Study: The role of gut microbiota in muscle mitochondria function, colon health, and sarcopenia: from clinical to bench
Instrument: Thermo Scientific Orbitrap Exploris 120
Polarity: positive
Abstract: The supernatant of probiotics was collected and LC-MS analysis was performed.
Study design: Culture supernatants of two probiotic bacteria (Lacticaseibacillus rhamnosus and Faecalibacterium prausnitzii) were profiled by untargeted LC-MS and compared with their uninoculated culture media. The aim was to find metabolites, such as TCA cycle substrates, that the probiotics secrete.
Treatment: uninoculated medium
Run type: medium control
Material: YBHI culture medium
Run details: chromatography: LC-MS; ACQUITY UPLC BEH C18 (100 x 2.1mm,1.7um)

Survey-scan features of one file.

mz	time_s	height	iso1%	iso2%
575.4	136	5.6e5	-	-
286.2	136	5.3e5	-	-
663.4	137	3.4e6	33	-
354.2	137	3.4e6	14	-
619.4	137	2.3e6	30	-
822.5	137	2.2e6	43	11
673.4	137	1.6e6	36	-
314.2	137	1.2e6	-	-
276.1	137	1.2e6	-	-
804.5	137	1.1e6	48	-
685.4	137	1.1e6	32	-
370.2	137	1.1e6	-	-
612.4	137	8.4e5	-	-
209.1	137	7.8e5	-	-
963.6	137	7.3e5	54	-
252.2	137	3.9e5	-	-
326.1	137	3.6e5	-	-
1025.5	137	3.5e5	43	-
681.4	137	2.2e5	-	-
498.3	138	3.7e6	22	-
306.1	138	2.0e6	20	-
1002.6	138	1.6e6	-	-
659.4	138	1.3e6	41	-
300.1	138	1.2e6	-	-
459.3	138	1.1e6	33	-
265.2	138	1.0e6	-	-
691.4	138	8.3e5	48	-
483.3	138	7.4e5	-	-
197.1	138	7.2e5	-	-
584.4	138	6.0e5	-	-
520.3	138	5.6e5	-	-
647.4	138	5.4e5	-	-
758.5	138	5.4e5	-	-
523.3	138	5.4e5	-	-
396.2	138	5.2e5	-	-
715.4	138	4.9e5	-	-
814.5	138	4.3e5	-	-
271.1	138	4.3e5	-	-
798.5	138	4.2e5	-	-
633.4	138	3.9e5	-	-
